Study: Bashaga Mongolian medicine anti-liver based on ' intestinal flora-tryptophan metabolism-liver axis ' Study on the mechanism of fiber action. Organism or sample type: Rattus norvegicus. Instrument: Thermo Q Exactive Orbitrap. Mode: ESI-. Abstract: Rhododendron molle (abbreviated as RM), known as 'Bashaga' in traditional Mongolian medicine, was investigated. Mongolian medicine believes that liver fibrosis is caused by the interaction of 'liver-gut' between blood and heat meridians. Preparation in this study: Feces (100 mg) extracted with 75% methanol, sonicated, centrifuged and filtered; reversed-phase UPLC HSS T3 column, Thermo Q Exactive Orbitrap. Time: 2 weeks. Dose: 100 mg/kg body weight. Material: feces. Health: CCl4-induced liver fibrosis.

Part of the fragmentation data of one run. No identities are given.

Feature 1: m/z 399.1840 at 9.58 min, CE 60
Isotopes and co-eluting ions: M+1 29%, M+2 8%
M/Z  INTENSITY
116.9272  100
99.9244  44
122.1084  23
249.2581  22
290.7051  22
309.2547  22

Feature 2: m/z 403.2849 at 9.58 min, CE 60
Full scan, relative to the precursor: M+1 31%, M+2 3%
M/Z  INTENSITY
65.0976  100
183.0269  95
231.0818  90
118.8867  82
76.0088  80
66.0101  71

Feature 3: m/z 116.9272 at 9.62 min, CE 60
M/Z  INTENSITY
99.9243  100
100.9244  14
116.9270  12

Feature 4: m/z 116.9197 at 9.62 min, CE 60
M/Z  INTENSITY
99.9244  100
100.9245  14

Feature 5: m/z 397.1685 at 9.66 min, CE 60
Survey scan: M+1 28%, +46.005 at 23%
M/Z  INTENSITY
99.9244  100
116.9270  92
115.9191  15
100.9317  5
300.0171  4
75.9570  3
82.0133  3
260.7507  3

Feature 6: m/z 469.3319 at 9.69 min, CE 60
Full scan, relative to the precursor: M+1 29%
M/Z  INTENSITY
469.3300  100
391.3011  85
121.0645  57
467.3422  56
218.1637  54
61.9414  52
75.8893  48
89.0816  43

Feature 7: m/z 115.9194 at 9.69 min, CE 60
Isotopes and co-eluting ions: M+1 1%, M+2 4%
M/Z  INTENSITY
99.9243  100
115.9193  13
100.9244  5

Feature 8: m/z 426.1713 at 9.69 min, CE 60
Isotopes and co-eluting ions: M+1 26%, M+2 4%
M/Z  INTENSITY
99.9244  100
81.9332  8
389.0889  7
75.8905  7
263.2733  7
304.9521  7
276.1873  7

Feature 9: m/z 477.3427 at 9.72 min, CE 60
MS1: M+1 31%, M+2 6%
M/Z  INTENSITY
96.9587  100
361.7832  77
449.4258  76
457.9752  68
155.1374  62

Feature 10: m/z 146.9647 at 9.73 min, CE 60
M/Z  INTENSITY
61.9869  100
87.9238  2

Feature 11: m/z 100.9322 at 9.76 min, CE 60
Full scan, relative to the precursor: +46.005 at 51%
M/Z  INTENSITY
99.9243  100
100.9245  9
100.9321  7
100.9593  2

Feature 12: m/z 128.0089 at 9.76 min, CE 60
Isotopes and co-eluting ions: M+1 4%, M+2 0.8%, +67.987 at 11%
M/Z  INTENSITY
92.3410  100
51.8256  64
56.4764  64

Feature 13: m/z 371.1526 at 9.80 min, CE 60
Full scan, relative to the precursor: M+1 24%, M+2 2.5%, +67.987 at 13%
M/Z  INTENSITY
116.9270  100
99.9243  86
100.9246  7
115.9192  6
117.9273  6
79.9558  6
120.1394  4
124.0175  4
288.2243  4
163.8914  4
61.9866  4

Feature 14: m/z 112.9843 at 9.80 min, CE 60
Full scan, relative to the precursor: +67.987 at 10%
M/Z  INTENSITY
97.9298  100
68.9945  4
74.9655  3
87.1962  3
65.8193  3
80.8307  3
86.8050  3
56.2090  3
56.7389  2

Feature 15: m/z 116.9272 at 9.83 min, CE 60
M/Z  INTENSITY
99.9243  100
100.9244  14
116.9271  12

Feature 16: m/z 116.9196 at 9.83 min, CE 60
M/Z  INTENSITY
99.9243  100
100.9244  13

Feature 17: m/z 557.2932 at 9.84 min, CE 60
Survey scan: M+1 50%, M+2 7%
M/Z  INTENSITY
115.9193  100
99.9244  37
100.9322  21
61.9870  4
107.1000  4
537.3727  4
116.9197  3
65.9868  3
80.9086  3
56.9686  3
65.0275  3

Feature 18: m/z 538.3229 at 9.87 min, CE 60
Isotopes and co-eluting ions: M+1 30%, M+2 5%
M/Z  INTENSITY
61.9869  100
92.3397  4
92.3457  2

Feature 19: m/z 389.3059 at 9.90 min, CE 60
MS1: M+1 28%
M/Z  INTENSITY
92.3418  100
102.1095  21
196.7226  18
118.5869  18
109.7236  17
57.3713  16
83.0855  16
60.3918  15
53.6250  15

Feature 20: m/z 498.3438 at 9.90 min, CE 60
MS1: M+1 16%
M/Z  INTENSITY
61.9869  100
281.8410  7
87.1243  7
201.0315  6
76.9358  6

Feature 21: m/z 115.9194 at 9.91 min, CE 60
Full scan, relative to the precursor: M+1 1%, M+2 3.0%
M/Z  INTENSITY
99.9243  100
115.9193  15
100.9244  5

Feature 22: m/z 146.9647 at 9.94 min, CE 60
M/Z  INTENSITY
61.9869  100
87.9237  3

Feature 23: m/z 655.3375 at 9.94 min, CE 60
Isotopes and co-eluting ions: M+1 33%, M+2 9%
M/Z  INTENSITY
61.9869  100
510.3279  2

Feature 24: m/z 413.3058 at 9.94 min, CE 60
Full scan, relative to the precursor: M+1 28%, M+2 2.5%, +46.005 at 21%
M/Z  INTENSITY
135.0426  100
61.9872  94
84.0209  84
363.8385  80
184.1459  79
216.0296  77

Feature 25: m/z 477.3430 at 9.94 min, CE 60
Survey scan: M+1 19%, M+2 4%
M/Z  INTENSITY
302.7337  100
61.9868  93
308.2353  76
114.9126  74
200.1524  74
99.9074  67

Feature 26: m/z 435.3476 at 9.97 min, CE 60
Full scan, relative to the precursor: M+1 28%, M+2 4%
M/Z  INTENSITY
81.0329  100
435.3470  62
61.9871  52
201.0101  50
123.9598  47
66.0142  43
54.9047  39

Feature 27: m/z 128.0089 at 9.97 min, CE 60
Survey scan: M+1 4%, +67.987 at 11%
M/Z  INTENSITY
74.9144  100
63.9866  94
93.5254  90
62.2693  86
111.7178  85
57.8728  85
124.6815  84
84.5063  76
51.2255  74
74.8815  73

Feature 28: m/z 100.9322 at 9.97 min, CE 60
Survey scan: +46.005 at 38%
M/Z  INTENSITY
99.9244  100
100.9245  8
100.9321  6
100.9596  2

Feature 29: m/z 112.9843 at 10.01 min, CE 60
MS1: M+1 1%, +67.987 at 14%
M/Z  INTENSITY
97.9298  100
69.7020  3
88.5204  2
87.8208  2
78.5280  2
71.7714  2
96.4719  2
59.2708  2

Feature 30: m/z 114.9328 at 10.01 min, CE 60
M/Z  INTENSITY
99.9243  100
97.9299  7

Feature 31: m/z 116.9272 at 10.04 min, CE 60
M/Z  INTENSITY
99.9244  100
100.9245  14
116.9271  11

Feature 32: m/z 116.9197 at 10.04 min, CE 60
M/Z  INTENSITY
99.9243  100
100.9244  15

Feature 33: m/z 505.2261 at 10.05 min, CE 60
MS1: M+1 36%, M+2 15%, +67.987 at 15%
M/Z  INTENSITY
99.9243  100
116.9270  65
115.9193  18
438.4142  10
65.0151  7

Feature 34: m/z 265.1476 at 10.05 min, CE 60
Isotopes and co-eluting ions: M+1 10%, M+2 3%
M/Z  INTENSITY
96.9586  100
79.9560  26
61.9869  7
160.0179  3
153.9044  3
68.9357  3

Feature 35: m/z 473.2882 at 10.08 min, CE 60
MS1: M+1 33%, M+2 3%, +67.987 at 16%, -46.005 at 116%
M/Z  INTENSITY
122.0361  100
406.0265  54
135.0439  50
238.1736  45
170.2088  44

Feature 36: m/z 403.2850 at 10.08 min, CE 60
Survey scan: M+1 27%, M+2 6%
M/Z  INTENSITY
149.0596  100
121.0647  55
99.9244  19
136.0518  18
395.9144  15
185.0323  15
375.3457  13
152.1281  13
159.9166  12
152.8740  11

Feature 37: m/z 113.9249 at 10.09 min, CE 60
M/Z  INTENSITY
97.9299  100
113.9248  16

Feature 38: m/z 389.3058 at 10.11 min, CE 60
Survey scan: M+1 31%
M/Z  INTENSITY
252.5274  100
56.4227  92
129.8606  91
106.7293  90
146.8148  90
66.3789  75

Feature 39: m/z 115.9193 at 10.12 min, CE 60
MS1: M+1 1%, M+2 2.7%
M/Z  INTENSITY
99.9243  100
115.9193  15
100.9244  6

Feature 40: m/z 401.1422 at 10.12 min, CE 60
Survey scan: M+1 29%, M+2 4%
M/Z  INTENSITY
99.9243  100
116.9271  37
115.9193  13
100.9247  4
100.9320  3
117.9272  2
249.2829  2
251.1810  2
328.9122  2
185.9286  2
256.0636  2
97.0285  2

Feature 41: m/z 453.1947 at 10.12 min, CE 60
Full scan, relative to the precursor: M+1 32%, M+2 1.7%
M/Z  INTENSITY
99.9243  100
115.9194  63
116.9271  45
100.9321  19
71.0123  6
100.9249  6
99.0886  3
58.0092  3
65.8846  2
167.9720  2

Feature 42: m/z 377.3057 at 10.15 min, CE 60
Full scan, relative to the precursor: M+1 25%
M/Z  INTENSITY
81.0330  100
89.0369  74
377.3028  70
122.0269  70
337.0654  64
71.9521  60
51.0008  59
61.9867  59
78.0076  57

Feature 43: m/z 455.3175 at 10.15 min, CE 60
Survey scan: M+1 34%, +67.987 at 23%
M/Z  INTENSITY
99.9244  100
452.6888  37
322.8764  33
217.7823  32
186.0157  31
245.2263  30
73.9830  27
96.9108  27

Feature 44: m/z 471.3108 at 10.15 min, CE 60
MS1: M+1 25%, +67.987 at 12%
M/Z  INTENSITY
99.9241  100
140.5556  69
66.8067  56
265.5412  55
91.6966  54
191.1152  52
199.5712  51

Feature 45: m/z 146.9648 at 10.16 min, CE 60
M/Z  INTENSITY
61.9869  100

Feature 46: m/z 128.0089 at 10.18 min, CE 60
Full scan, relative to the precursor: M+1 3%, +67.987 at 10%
M/Z  INTENSITY
86.6481  100
79.6091  97
106.6164  95
62.9086  89
65.5448  87
69.0234  81

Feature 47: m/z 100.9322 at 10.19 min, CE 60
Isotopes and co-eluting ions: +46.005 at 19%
M/Z  INTENSITY
99.9243  100
100.9244  8
100.9321  6
100.9593  2

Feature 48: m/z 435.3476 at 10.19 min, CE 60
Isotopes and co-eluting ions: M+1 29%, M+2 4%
M/Z  INTENSITY
99.9239  100
81.0326  77
268.7502  69
314.0105  58

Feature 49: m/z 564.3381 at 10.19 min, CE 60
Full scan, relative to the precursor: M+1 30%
M/Z  INTENSITY
61.9869  100
521.1475  6
116.8956  3
333.0914  3
277.2037  3

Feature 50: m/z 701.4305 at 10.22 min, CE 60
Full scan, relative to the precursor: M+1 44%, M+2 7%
M/Z  INTENSITY
92.3443  100
103.3046  83
151.0041  80
54.9746  77
198.0350  75
56.6584  74

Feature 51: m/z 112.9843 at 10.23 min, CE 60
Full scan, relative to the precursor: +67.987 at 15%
M/Z  INTENSITY
97.9298  100

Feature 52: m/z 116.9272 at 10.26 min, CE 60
M/Z  INTENSITY
99.9243  100
100.9244  16
116.9271  13

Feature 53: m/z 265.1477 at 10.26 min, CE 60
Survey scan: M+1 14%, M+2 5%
M/Z  INTENSITY
96.9586  100
79.9559  19
61.9867  6
95.9506  3

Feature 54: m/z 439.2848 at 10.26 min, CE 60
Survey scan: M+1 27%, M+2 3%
M/Z  INTENSITY
78.9576  100
149.0595  97
121.0645  53
377.3658  10
148.0263  10
192.9058  9
173.0583  9
115.9190  9
117.9456  8

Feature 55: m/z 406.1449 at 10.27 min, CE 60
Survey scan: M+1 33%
M/Z  INTENSITY
99.9245  100
164.9513  10
84.9238  9
120.8872  8

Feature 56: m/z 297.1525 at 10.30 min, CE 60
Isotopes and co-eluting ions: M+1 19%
M/Z  INTENSITY
183.0110  100
119.0488  72
79.9558  31
110.9063  5
181.1799  4
203.9687  4
195.0847  4
54.9567  4

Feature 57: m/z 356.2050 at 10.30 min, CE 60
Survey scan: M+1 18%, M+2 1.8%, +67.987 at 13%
M/Z  INTENSITY
61.9869  100
99.9242  7

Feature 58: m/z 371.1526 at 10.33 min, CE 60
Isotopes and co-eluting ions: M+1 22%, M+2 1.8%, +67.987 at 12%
M/Z  INTENSITY
115.9192  100
99.9242  42
61.9869  41
100.9320  32
86.0723  5
260.8360  5
88.9618  4

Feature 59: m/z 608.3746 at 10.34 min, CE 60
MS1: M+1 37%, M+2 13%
M/Z  INTENSITY
99.9243  100
100.9249  5
89.9688  4
521.1254  4
147.8227  4
74.9803  3

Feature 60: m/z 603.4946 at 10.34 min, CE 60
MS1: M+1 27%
M/Z  INTENSITY
61.9869  100
92.3403  15
143.5470  4
119.8731  4
408.0624  4
94.5773  4
73.1983  3

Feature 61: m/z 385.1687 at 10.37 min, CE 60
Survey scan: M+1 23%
M/Z  INTENSITY
116.9270  100
99.9243  78
115.9190  13
77.9968  6
68.0710  5

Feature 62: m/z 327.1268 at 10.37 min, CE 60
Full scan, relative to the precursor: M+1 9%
M/Z  INTENSITY
116.9271  100
99.9243  86
61.9869  23
274.2245  18
150.9284  18
290.2271  17
229.2677  15
307.2819  15
95.8733  14
98.8627  14

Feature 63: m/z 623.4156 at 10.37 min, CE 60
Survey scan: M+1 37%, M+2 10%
M/Z  INTENSITY
59.0122  100
149.0595  62
163.0747  60
71.0124  31
168.1928  25
61.9866  23
58.0782  20

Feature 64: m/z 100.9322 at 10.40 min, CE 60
M/Z  INTENSITY
99.9243  100
100.9244  9
100.9321  6
100.9596  2

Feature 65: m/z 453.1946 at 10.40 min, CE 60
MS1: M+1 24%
M/Z  INTENSITY
115.9193  100
99.9243  98
384.9798  27
330.4062  25
191.0344  25

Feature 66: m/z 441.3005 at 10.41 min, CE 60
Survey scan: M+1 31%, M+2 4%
M/Z  INTENSITY
149.0596  100
121.0643  40
136.0518  13
96.9586  12
99.9239  8
351.7310  7
78.0981  6

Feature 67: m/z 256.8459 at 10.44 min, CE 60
M/Z  INTENSITY
99.9243  100
116.9274  61
100.9239  8
251.9561  6

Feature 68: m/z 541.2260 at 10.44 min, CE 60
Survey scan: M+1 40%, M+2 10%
M/Z  INTENSITY
99.9243  100
116.9271  21
115.9193  17
167.9909  5
458.3671  5
416.4184  4
61.9838  3

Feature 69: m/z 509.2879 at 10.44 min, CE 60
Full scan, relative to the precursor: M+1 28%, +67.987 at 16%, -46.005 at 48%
M/Z  INTENSITY
149.0598  100
121.0647  24
237.9752  24
404.7059  22
202.2505  21

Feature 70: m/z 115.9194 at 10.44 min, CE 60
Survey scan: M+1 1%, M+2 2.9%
M/Z  INTENSITY
99.9243  100
115.9193  15
100.9244  5

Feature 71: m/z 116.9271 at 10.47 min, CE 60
M/Z  INTENSITY
99.9243  100
100.9244  13
116.9271  10

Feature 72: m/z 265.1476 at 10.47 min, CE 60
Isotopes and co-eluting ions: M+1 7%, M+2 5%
M/Z  INTENSITY
96.9586  100
61.9868  27
79.9558  14
248.0313  6
214.7783  6
95.9509  6

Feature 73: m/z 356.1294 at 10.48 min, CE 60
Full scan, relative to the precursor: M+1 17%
M/Z  INTENSITY
99.9242  100
61.9868  19
149.8176  6
79.0606  4
102.0787  4
52.9047  4

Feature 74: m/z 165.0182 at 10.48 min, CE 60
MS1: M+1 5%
M/Z  INTENSITY
61.9868  100
78.6584  67
154.0425  55
131.7507  48
63.8815  41

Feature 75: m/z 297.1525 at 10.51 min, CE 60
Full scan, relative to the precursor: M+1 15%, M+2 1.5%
M/Z  INTENSITY
183.0110  100
119.0488  71
79.9556  23
101.0083  3

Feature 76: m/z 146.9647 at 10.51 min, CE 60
M/Z  INTENSITY
61.9869  100

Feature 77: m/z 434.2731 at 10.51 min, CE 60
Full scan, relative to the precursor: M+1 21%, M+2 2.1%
M/Z  INTENSITY
90.4537  100
178.7512  96
186.3796  90
85.7953  88
131.0309  86
73.1246  86
73.4721  85
94.0680  81
65.9955  74

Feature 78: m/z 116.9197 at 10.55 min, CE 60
M/Z  INTENSITY
99.9243  100
100.9244  15

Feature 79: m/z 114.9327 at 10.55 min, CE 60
M/Z  INTENSITY
99.9243  100
97.9299  7

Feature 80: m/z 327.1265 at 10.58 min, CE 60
M/Z  INTENSITY
116.9270  100
99.9240  83
92.3419  25
148.4593  13
69.9347  12
137.8112  11
65.5982  10

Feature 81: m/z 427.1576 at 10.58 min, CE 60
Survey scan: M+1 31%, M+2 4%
M/Z  INTENSITY
99.9244  100
116.9271  34
115.9194  30
100.9321  9
100.9245  8

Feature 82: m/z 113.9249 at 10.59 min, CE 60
M/Z  INTENSITY
97.9299  100
113.9248  16

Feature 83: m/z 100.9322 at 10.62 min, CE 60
M/Z  INTENSITY
99.9243  100
100.9245  9
100.9321  6
100.9594  2

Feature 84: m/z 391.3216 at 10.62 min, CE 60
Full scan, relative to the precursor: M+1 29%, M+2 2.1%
M/Z  INTENSITY
391.3237  100
238.9041  94
54.0820  87
375.8023  85
72.9361  82
162.9372  80
384.9806  78
122.0361  75

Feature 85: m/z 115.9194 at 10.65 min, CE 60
M/Z  INTENSITY
99.9243  100
115.9193  15
100.9244  6

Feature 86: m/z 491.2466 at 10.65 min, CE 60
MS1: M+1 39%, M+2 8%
M/Z  INTENSITY
99.9243  100
115.9192  15
137.0232  10
123.0073  3
100.9246  3
109.0282  3
100.9316  3
56.0211  2
50.9488  2

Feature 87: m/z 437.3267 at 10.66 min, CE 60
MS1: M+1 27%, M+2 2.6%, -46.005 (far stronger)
M/Z  INTENSITY
116.9275  100
370.9358  84
416.2286  83
432.0521  83
219.1669  79
52.9061  72

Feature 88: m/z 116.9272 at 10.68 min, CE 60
M/Z  INTENSITY
99.9243  100
100.9244  15
116.9272  11

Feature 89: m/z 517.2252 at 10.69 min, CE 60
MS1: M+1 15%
M/Z  INTENSITY
99.9245  100
361.1370  46
95.9060  42
142.1211  40
55.0001  39
103.0537  38
61.9866  36
61.9833  35
56.9197  34

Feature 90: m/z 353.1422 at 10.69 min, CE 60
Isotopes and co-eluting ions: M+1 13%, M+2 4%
M/Z  INTENSITY
99.9243  100
116.9272  90
115.9190  13
245.8105  4
117.9273  4
115.1538  4
76.9052  4
205.7961  4
136.0388  3

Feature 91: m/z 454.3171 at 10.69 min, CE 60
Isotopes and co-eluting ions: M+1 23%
M/Z  INTENSITY
61.9869  100
71.5126  13
108.6088  12
208.8766  12
182.6338  11
64.5462  10
